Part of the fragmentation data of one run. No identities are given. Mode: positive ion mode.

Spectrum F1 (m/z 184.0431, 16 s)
       mz Rel. Int.
===================
  101.004      0.07
  119.017      0.13
  124.024      0.20
  137.025      0.06
  141.955      0.09
  142.033      0.56
  143.017      0.22
  159.966      0.11
  160.042      0.30
  161.028      0.43
  162.030      0.09
  179.038      1.00
  180.041      0.14
  181.033      0.05

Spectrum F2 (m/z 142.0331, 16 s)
       mz Rel. Int.
===================
   91.057      0.05
  101.007      0.34
  102.008      0.05
  111.003      0.06
  119.017      0.18
  120.017      0.12
  124.021      0.36
  125.024      0.04
  142.033      1.00

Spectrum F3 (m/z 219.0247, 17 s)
       mz Rel. Int.
===================
   98.974      0.03
  129.002      0.03
  130.087      0.03
  140.034      0.03
  143.016      0.04
  144.032      0.03
  147.011      0.04
  149.990      0.03
  159.012      0.07
  177.007      0.05
  177.051      0.03
  178.981      0.03
  195.013      0.03
  219.025      1.00

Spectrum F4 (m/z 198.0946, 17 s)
       mz Rel. Int.
===================
   85.028      0.78
   98.967      0.23
  128.020      0.33
  143.017      0.41
  145.047      1.00
  151.035      0.36
  152.081      0.37
  155.968      0.31
  163.060      0.96
  169.042      0.33
  173.983      0.41
  177.047      0.49
  180.088      0.39
  181.056      0.27

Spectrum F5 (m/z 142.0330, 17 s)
       mz Rel. Int.
===================
   81.033      0.10
   84.960      0.23
   90.054      0.12
   97.965      0.16
  101.008      0.44
  118.019      0.11
  119.017      0.32
  122.961      0.20
  124.024      0.46
  126.011      0.12
  130.997      0.09
  137.026      0.21
  138.031      0.12
  142.033      1.00

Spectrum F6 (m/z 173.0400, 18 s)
       mz Rel. Int.
===================
  109.028      0.04
  111.083      0.03
  114.058      0.05
  115.090      0.04
  116.069      0.06
  125.068      0.04
  128.017      0.04
  131.954      0.04
  132.867      0.04
  132.959      0.04
  147.105      0.05
  158.082      0.06
  159.077      0.03
  173.040      1.00

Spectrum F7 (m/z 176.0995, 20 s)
       mz Rel. Int.
===================
   98.060      0.08
  112.073      0.23
  113.071      0.20
  114.064      0.11
  116.069      0.25
  127.037      0.07
  130.085      0.11
  134.041      0.12
  140.104      0.26
  158.043      0.07
  158.080      0.24
  159.076      1.00
  160.079      0.13
  176.097      0.78

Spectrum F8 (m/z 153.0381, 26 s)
       mz Rel. Int.
===================
   95.060      0.02
  101.059      0.03
  110.011      0.03
  110.034      0.18
  113.017      0.03
  121.093      0.04
  129.018      0.02
  135.029      0.04
  135.055      0.05
  136.013      0.09
  137.018      0.07
  142.016      0.02
  148.970      0.05
  153.040      1.00

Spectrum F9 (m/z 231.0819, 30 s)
       mz Rel. Int.
===================
   86.098      0.05
   97.063      0.05
   98.972      0.10
  116.966      0.05
  156.016      0.06
  162.967      0.05
  186.016      0.05
  190.958      0.05
  202.971      0.07
  207.137      0.06
  212.980      0.05
  215.097      0.05
  222.029      0.06
  231.080      1.00

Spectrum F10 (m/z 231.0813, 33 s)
       mz Rel. Int.
===================
   84.080      0.09
   86.098      0.07
  127.041      0.10
  154.952      0.09
  155.071      0.08
  168.065      0.10
  175.103      0.08
  186.005      0.08
  191.007      0.11
  207.013      0.08
  207.046      0.10
  214.069      0.07
  221.038      0.08
  231.081      1.00

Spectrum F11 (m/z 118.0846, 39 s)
       mz Rel. Int.
===================
   98.973      0.39
   99.047      0.05
  102.058      0.08
  118.086      1.00

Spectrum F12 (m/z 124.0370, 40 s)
       mz Rel. Int.
===================
   79.051      0.03
   80.048      0.07
   84.959      0.08
   95.050      0.06
  100.996      0.06
  124.038      1.00

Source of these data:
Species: Mus musculus
Acquired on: maXis
Study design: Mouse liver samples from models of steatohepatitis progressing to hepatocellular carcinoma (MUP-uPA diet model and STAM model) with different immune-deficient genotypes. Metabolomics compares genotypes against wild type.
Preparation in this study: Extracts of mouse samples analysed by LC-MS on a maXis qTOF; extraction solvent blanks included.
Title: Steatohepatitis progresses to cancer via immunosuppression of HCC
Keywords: HCC, NAFLD, NASH
MassIVE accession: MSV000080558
